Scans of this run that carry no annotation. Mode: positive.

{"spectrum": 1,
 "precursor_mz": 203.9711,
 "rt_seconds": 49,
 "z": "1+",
 "x": [135.9998, 136.9965, 137.9973, 155.0070, 156.0079, 164.9915, 165.9923, 175.9765, 191.9898, 192.9863, 193.9874, 203.9720],
 "int": [5, 12, 40, 8, 29, 8, 44, 6, 5, 9, 100, 13]}

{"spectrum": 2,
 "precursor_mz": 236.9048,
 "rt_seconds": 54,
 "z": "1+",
 "x": [84.9598, 122.9246, 218.9494],
 "int": [12, 100, 9]}

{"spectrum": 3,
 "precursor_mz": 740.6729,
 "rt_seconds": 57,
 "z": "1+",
 "x": [122.9246, 206.8860, 236.9050, 290.8468, 320.8661, 404.8271],
 "int": [100, 31, 21, 19, 46, 5]}

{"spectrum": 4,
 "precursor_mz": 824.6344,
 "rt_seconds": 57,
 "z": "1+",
 "x": [122.9246, 206.8861, 236.9049, 290.8469, 320.8661, 404.8279],
 "int": [100, 36, 20, 30, 40, 7]}

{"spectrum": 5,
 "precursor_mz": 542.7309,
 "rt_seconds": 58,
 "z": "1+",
 "x": [122.9245, 206.8860, 290.8468],
 "int": [100, 65, 20]}

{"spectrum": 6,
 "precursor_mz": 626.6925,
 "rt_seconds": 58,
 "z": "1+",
 "x": [122.9246, 206.8861, 290.8470],
 "int": [100, 58, 41]}

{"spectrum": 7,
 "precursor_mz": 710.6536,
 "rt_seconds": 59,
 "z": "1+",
 "x": [122.9245, 206.8860, 290.8469],
 "int": [100, 62, 57]}

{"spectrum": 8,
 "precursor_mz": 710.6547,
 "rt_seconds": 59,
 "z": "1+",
 "x": [122.9245, 206.8860, 290.8468],
 "int": [100, 57, 53]}

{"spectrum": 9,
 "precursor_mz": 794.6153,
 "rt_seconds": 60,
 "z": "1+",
 "x": [122.9246, 206.8860, 290.8470],
 "int": [100, 51, 50]}

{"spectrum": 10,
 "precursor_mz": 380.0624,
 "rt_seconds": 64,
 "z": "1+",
 "x": [94.9297, 128.9871, 194.9941, 195.9774, 206.9935, 208.9725, 209.9764, 217.9984, 222.9884, 247.0241, 260.0089, 264.0508, 279.0133, 290.0299, 291.0138, 296.0412, 308.0391, 334.0572, 336.0620, 352.0678, 362.0517, 380.0612],
 "int": [5, 9, 6, 16, 5, 20, 5, 7, 100, 7, 8, 32, 12, 29, 13, 19, 11, 6, 5, 6, 92, 76]}

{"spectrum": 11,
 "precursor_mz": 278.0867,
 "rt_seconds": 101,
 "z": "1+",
 "x": [84.0446, 85.0286, 97.0285, 122.0602, 126.0551, 130.0500, 134.0449, 148.0606, 150.0552, 156.0657, 168.0660, 178.0501, 184.0606, 186.0763, 196.0606, 212.0556, 214.0711, 224.0556, 232.0817, 260.0769, 260.1131, 278.0897],
 "int": [44, 44, 18, 18, 24, 29, 17, 23, 23, 14, 17, 17, 16, 26, 29, 32, 82, 16, 100, 32, 42, 77]}

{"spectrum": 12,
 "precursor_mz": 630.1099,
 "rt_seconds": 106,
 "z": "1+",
 "x": [90.9478, 131.9504, 157.9662, 175.9768, 199.9767, 201.9920, 217.9876, 225.9931, 227.9720, 229.9875, 235.9978, 253.9873, 263.9926, 265.0006, 271.9978, 306.0028, 318.0034, 348.0508, 361.9937, 364.0092, 394.0563, 438.0464],
 "int": [6, 8, 11, 13, 37, 7, 12, 6, 14, 8, 9, 21, 38, 11, 7, 33, 27, 48, 8, 49, 100, 47]}

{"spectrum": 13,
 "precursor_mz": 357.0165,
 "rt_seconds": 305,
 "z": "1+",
 "x": [84.9599, 98.9753, 116.9861, 131.0015, 134.9963, 143.0017, 144.9810, 146.9966, 149.0124, 158.9966, 161.0123, 162.9915, 173.0125, 182.9965, 198.9583, 201.0072, 240.9692, 264.9686, 282.9792, 296.9945, 300.9896, 357.0166],
 "int": [27, 21, 20, 12, 12, 32, 17, 10, 33, 11, 51, 24, 10, 14, 10, 29, 13, 28, 100, 14, 54, 89]}

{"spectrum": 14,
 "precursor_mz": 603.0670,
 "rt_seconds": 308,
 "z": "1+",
 "x": [98.9751, 116.9859, 143.0014, 144.9808, 149.0122, 161.0122, 162.9913, 182.9966, 191.0230, 201.0071, 217.0394, 240.9689, 246.9581, 264.9689, 282.9791, 296.9948, 300.9896, 357.0165, 375.0271, 511.0196, 529.0318, 603.0674],
 "int": [5, 6, 8, 7, 14, 16, 7, 7, 5, 14, 6, 6, 5, 17, 58, 13, 29, 77, 100, 13, 6, 39]}

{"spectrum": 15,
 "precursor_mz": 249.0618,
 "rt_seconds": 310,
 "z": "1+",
 "x": [75.0444, 98.9842, 100.9885, 173.0211, 175.0254, 249.0620],
 "int": [4, 100, 79, 13, 37, 7]}

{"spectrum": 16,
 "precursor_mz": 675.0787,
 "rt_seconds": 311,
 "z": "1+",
 "x": [143.0017, 149.0122, 161.0124, 182.9966, 201.0070, 264.9688, 282.9792, 296.9946, 300.9894, 339.0056, 357.0165, 375.0272, 449.0634, 565.0209],
 "int": [5, 8, 8, 5, 8, 11, 35, 6, 17, 6, 82, 100, 8, 6]}

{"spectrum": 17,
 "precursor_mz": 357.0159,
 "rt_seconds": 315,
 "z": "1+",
 "x": [84.9598, 98.9754, 116.9860, 124.9909, 131.0017, 143.0017, 144.9809, 149.0122, 161.0123, 162.9914, 173.0124, 182.9966, 191.0228, 198.9583, 201.0070, 217.0385, 240.9692, 264.9688, 282.9792, 296.9943, 300.9896, 357.0166],
 "int": [27, 25, 16, 9, 11, 36, 18, 32, 42, 19, 10, 18, 9, 9, 28, 10, 15, 29, 100, 17, 53, 98]}

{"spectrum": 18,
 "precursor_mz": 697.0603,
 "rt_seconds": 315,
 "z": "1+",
 "x": [98.9752, 116.9860, 143.0014, 149.0124, 161.0122, 162.9915, 182.9964, 201.0069, 202.9297, 220.9411, 244.9418, 246.9579, 264.9693, 268.9412, 282.9792, 296.9942, 300.9898, 357.0184, 375.0277, 379.0049, 605.0089, 697.0609],
 "int": [2, 2, 3, 11, 8, 5, 3, 6, 8, 3, 3, 2, 9, 3, 26, 2, 14, 10, 11, 30, 2, 100]}

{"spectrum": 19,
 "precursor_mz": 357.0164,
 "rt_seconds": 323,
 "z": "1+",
 "x": [84.9599, 98.9755, 116.9861, 128.9862, 134.9965, 143.0017, 144.9808, 149.0122, 161.0124, 162.9914, 167.0229, 173.0124, 182.9966, 191.0225, 198.9580, 201.0071, 240.9693, 264.9684, 282.9792, 296.9939, 300.9898, 357.0167],
 "int": [23, 21, 17, 8, 12, 29, 13, 27, 48, 24, 9, 11, 15, 9, 9, 29, 11, 24, 100, 15, 58, 91]}

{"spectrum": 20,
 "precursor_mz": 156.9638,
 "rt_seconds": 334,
 "x": [115.9642, 124.9376, 126.9555, 142.9483, 144.9662, 156.9640],
 "int": [4, 100, 5, 15, 4, 12]}

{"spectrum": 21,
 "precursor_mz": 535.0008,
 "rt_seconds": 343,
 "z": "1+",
 "x": [84.9598, 98.9753, 102.9705, 116.9859, 124.9909, 134.9965, 143.0017, 161.0123, 162.9914, 177.0072, 179.0228, 186.9680, 186.9916, 204.9790, 205.0022, 223.0128, 248.9919, 267.0021, 317.0180, 361.0141, 404.9980, 423.0088],
 "int": [17, 5, 5, 12, 7, 19, 39, 100, 11, 9, 13, 35, 24, 16, 45, 33, 31, 25, 12, 6, 41, 28]}

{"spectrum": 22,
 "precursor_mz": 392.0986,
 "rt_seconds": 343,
 "x": [149.0236, 184.0404, 230.0459, 392.0987],
 "int": [8, 26, 100, 56]}

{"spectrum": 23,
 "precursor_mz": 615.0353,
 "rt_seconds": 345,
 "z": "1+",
 "x": [84.9598, 98.9752, 116.9859, 124.9909, 134.9965, 143.0016, 144.9808, 158.9965, 161.0122, 162.9914, 177.0072, 179.0228, 186.9914, 205.0021, 223.0128, 248.9917, 267.0021, 317.0178, 361.0085, 386.9868, 404.9979, 423.0082],
 "int": [17, 6, 11, 8, 19, 46, 4, 5, 100, 11, 9, 12, 23, 48, 34, 30, 24, 13, 8, 5, 45, 39]}

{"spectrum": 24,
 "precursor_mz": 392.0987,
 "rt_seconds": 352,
 "x": [149.0236, 184.0405, 217.9713, 230.0459, 392.0988],
 "int": [12, 23, 5, 100, 57]}

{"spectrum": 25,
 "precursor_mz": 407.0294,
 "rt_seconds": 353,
 "x": [117.0397, 119.0190, 135.0503, 145.0347, 157.0711, 159.0505, 163.0453, 185.0660, 187.0453, 189.0245, 195.0503, 201.0606, 211.0453, 213.0609, 215.0401, 229.0558, 239.0401, 257.0505, 283.0295, 301.0399, 371.0100, 389.0215],
 "int": [27, 25, 17, 100, 9, 8, 25, 32, 11, 19, 37, 12, 16, 42, 7, 13, 27, 27, 11, 12, 10, 10]}

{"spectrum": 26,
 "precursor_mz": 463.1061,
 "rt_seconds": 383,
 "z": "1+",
 "x": [77.9499, 83.8986, 96.0715, 114.1454, 178.1752, 203.0457, 226.0457, 243.0475, 389.0695, 445.0995, 463.1060],
 "int": [2, 2, 2, 2, 2, 2, 2, 19, 17, 4, 100]}

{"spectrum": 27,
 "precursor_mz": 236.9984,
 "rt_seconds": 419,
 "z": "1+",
 "x": [103.0132, 132.9874, 147.0033, 149.0598, 192.0658, 201.9232, 203.9381, 213.9226, 236.9985],
 "int": [25, 100, 10, 4, 30, 7, 12, 29, 31]}

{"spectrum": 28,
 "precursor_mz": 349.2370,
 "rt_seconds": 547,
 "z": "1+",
 "x": [79.0544, 81.0700, 91.0543, 93.0699, 95.0855, 97.0648, 105.0699, 107.0855, 119.0856, 121.0648, 131.0856, 133.1012, 145.1013, 147.0441, 147.1169, 149.0962, 159.1170, 163.0390, 239.1794, 257.1898, 275.2002, 349.2411],
 "int": [42, 39, 40, 33, 25, 22, 51, 58, 36, 20, 33, 36, 79, 69, 29, 27, 27, 100, 20, 52, 52, 78]}

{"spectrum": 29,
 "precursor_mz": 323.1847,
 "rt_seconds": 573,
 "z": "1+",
 "x": [79.0544, 81.0701, 91.0543, 93.0699, 95.0856, 105.0699, 107.0856, 119.0856, 121.1013, 133.1013, 135.1168, 137.0598, 145.1011, 147.1169, 171.1168, 189.1637, 203.1797, 213.1639, 231.1744, 249.1485, 267.1591, 323.1834],
 "int": [26, 33, 22, 27, 18, 30, 31, 34, 19, 43, 16, 97, 13, 34, 17, 13, 13, 33, 35, 28, 31, 100]}

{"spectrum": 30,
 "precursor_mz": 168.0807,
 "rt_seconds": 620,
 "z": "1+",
 "x": [84.9599, 103.0543, 117.9595, 118.9672, 145.0648, 155.0603, 168.0808],
 "int": [4, 6, 4, 3, 46, 21, 100]}

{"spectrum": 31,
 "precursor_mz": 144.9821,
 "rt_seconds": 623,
 "x": [99.0440, 103.0542, 103.9556, 115.0542, 117.0699, 121.9662],
 "int": [4, 4, 8, 5, 42, 100]}

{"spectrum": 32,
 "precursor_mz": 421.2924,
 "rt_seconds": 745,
 "x": [141.0884, 146.9818, 203.0441, 221.0554, 321.1436, 323.2188, 421.2928],
 "int": [2, 28, 5, 10, 28, 2, 100]}

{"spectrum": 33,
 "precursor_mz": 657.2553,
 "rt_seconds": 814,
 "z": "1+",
 "x": [439.1380, 441.1935, 467.1708, 468.1799, 469.1869, 481.1462, 496.1723, 569.2413, 596.2657, 597.2350, 629.2590, 657.2629],
 "int": [4, 18, 11, 6, 9, 6, 10, 25, 5, 100, 7, 53]}

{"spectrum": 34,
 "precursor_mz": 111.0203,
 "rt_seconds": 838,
 "x": [87.0042, 88.0044, 97.0097],
 "int": [10, 100, 66]}

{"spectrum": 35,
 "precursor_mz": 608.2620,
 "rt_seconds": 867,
 "x": [421.2390, 459.2175, 461.1910, 462.2013, 475.2115, 476.2174, 477.2216, 485.2354, 489.2278, 499.2115, 503.2449, 515.2443, 521.2588, 531.2390, 548.2415, 549.2489, 550.2570, 559.2349, 563.2644, 577.2425, 591.2615, 608.2618],
 "int": [21, 11, 21, 13, 48, 31, 22, 36, 22, 24, 83, 40, 34, 73, 34, 66, 20, 35, 11, 16, 100, 51]}

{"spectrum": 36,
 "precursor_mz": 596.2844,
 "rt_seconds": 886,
 "x": [234.9351, 239.0759, 262.1827, 275.8830, 342.7108, 461.2232, 463.2389, 527.9283, 535.2635, 536.2679, 596.2859],
 "int": [3, 3, 3, 4, 3, 6, 4, 3, 10, 25, 100]}

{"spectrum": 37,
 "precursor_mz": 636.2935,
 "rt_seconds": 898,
 "x": [405.2090, 406.2144, 420.2285, 421.2393, 448.2224, 449.2310, 452.2185, 459.2182, 460.2271, 475.2117, 476.2209, 477.2265, 502.2356, 503.2458, 535.2352, 536.2419, 549.2876, 559.2714, 576.2722, 577.2813, 619.2897, 636.2948],
 "int": [11, 11, 22, 32, 10, 16, 20, 9, 18, 57, 25, 32, 25, 68, 8, 35, 77, 58, 39, 100, 40, 87]}

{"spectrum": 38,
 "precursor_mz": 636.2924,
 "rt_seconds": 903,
 "x": [292.3377, 366.7728, 384.0483, 405.2094, 421.2397, 439.2389, 458.2449, 473.2336, 475.2129, 485.2353, 499.2134, 503.2438, 511.4328, 545.2529, 549.2869, 559.2698, 576.2698, 577.2808, 587.2686, 605.2775, 619.2918, 636.2949],
 "int": [7, 8, 8, 9, 22, 7, 11, 14, 25, 10, 9, 28, 7, 32, 14, 94, 25, 63, 11, 36, 100, 69]}

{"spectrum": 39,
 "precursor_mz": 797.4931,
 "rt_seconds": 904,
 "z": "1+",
 "x": [83.0858, 86.0219, 88.8880, 93.0705, 148.9976, 311.2591, 361.2356, 423.4638, 459.2484],
 "int": [10, 4, 4, 5, 53, 6, 31, 6, 100]}

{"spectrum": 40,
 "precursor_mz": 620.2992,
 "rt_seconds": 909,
 "x": [433.2390, 444.1911, 445.2016, 459.2175, 460.2255, 461.2328, 473.2346, 519.2365, 533.2517, 560.2777, 561.2865, 588.2730, 605.2770, 620.2997],
 "int": [13, 4, 5, 84, 17, 12, 6, 29, 6, 7, 33, 10, 5, 100]}

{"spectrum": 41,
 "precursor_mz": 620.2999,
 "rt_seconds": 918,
 "x": [433.2384, 459.2180, 460.2253, 461.2324, 473.2337, 487.2197, 519.2373, 533.2584, 560.2763, 561.2866, 588.2738, 605.2740, 620.2999],
 "int": [6, 44, 10, 6, 5, 3, 21, 3, 7, 27, 10, 3, 100]}

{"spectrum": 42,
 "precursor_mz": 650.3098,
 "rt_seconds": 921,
 "x": [475.2126, 559.2726, 587.2657, 591.2967, 619.2932, 650.3085],
 "int": [16, 24, 6, 100, 24, 8]}

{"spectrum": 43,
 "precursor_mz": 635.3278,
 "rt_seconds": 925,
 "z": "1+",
 "x": [166.9819, 204.7579, 433.2424, 447.2170, 459.2213, 460.2287, 461.2363, 473.2334, 505.2249, 533.2563, 575.2634, 593.2772, 603.2615, 635.3245],
 "int": [2, 2, 2, 2, 2, 8, 5, 2, 2, 21, 24, 19, 3, 100]}

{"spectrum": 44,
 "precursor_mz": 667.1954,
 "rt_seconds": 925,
 "x": [406.2164, 420.2318, 421.2403, 465.2286, 479.2457, 480.2506, 488.2209, 491.2070, 501.2260, 503.2443, 520.1315, 549.2861, 565.2812, 575.2660, 580.3029, 593.2758, 607.2921, 608.2994, 635.2863, 667.2015],
 "int": [6, 10, 19, 59, 16, 8, 6, 8, 7, 100, 5, 72, 6, 14, 5, 78, 16, 22, 76, 10]}

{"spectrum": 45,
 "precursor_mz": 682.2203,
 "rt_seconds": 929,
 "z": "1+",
 "x": [494.1526, 521.1356, 622.2003, 682.2170],
 "int": [38, 15, 100, 20]}

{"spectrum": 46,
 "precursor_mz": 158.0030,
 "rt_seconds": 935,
 "x": [78.9972, 97.0077, 106.9920, 112.0757, 112.1121, 125.0026],
 "int": [8, 71, 33, 5, 5, 100]}

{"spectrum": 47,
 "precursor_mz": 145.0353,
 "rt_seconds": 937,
 "x": [97.0077, 99.0441, 100.0757, 103.9556, 121.9662, 122.0193],
 "int": [17, 15, 5, 5, 76, 100]}

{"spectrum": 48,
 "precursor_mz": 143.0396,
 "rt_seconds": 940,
 "x": [78.9972, 79.0180, 88.0232, 97.0076, 102.0131, 120.0236],
 "int": [6, 23, 15, 42, 5, 100]}

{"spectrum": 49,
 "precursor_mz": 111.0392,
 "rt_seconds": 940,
 "x": [79.0180, 87.0041, 88.0043, 97.0096],
 "int": [4, 9, 100, 64]}

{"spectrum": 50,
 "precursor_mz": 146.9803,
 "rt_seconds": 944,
 "x": [91.0542, 97.0077, 105.9538, 119.0492, 123.9644, 124.0149, 142.0256, 146.9804],
 "int": [10, 4, 6, 21, 100, 28, 7, 5]}

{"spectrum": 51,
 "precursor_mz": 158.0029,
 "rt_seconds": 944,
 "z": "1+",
 "x": [78.9972, 97.0076, 106.9919, 112.0756, 125.0025, 148.0184],
 "int": [8, 71, 31, 4, 100, 4]}

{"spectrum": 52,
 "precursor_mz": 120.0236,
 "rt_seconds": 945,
 "x": [78.9307, 78.9972, 97.0077, 102.0130, 102.0914, 120.0236],
 "int": [4, 15, 100, 5, 32, 95]}

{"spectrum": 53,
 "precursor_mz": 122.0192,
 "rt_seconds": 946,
 "x": [70.0129, 78.9973, 79.0180, 88.0232, 97.0076, 99.0031, 116.9663, 122.0193],
 "int": [9, 5, 75, 40, 41, 5, 3, 100]}

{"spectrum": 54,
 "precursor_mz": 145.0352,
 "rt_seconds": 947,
 "x": [97.0076, 99.0440, 121.9662, 122.0192],
 "int": [17, 15, 41, 100]}

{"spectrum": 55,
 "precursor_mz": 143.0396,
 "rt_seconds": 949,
 "x": [78.9972, 79.0181, 88.0232, 97.0077, 102.0131, 120.0236],
 "int": [6, 22, 13, 43, 5, 100]}

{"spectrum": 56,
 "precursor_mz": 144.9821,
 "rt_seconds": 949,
 "x": [97.0076, 99.0441, 121.9662, 122.0192],
 "int": [17, 15, 39, 100]}

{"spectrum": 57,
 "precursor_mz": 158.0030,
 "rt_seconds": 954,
 "x": [78.9972, 97.0077, 106.9920, 112.0756, 125.0026],
 "int": [9, 69, 34, 5, 100]}

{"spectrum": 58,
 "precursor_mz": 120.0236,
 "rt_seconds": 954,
 "x": [78.9972, 97.0077, 102.0130, 102.0914, 120.0236],
 "int": [12, 100, 5, 16, 90]}

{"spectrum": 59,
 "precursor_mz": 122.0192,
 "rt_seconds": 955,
 "x": [70.0127, 78.9973, 79.0181, 88.0233, 97.0077, 99.0033, 104.0087, 116.9662, 120.0237, 122.0193],
 "int": [2, 5, 17, 10, 40, 4, 2, 4, 2, 100]}

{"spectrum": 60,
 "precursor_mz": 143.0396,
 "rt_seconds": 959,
 "x": [78.9972, 79.0181, 88.0233, 97.0077, 102.0130, 120.0237],
 "int": [6, 14, 10, 42, 5, 100]}

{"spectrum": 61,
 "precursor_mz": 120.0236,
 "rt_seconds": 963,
 "x": [78.9973, 97.0077, 102.0131, 102.0914, 120.0237],
 "int": [12, 100, 6, 11, 91]}

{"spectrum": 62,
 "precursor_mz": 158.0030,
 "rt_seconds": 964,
 "x": [78.9972, 84.0445, 97.0077, 106.9920, 112.0758, 125.0026, 128.9508, 146.9615, 153.9562],
 "int": [8, 4, 68, 32, 8, 100, 9, 9, 5]}

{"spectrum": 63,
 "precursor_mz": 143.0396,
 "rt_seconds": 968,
 "x": [78.9972, 79.0180, 84.9599, 97.0077, 102.0131, 120.0237, 125.0234],
 "int": [4, 5, 5, 44, 5, 100, 5]}

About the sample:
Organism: Solanum lycopersicum
Instrument: Q Exactive
Study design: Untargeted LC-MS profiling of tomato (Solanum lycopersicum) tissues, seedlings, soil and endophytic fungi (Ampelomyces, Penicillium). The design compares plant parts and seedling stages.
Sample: extract: methanol-water (1:1); method: Scherzo column, positive ESI, Q Exactive; material: Leaves
Project: Tomato Endophyte Positive Mode
Tags: Tomato, Endophyte
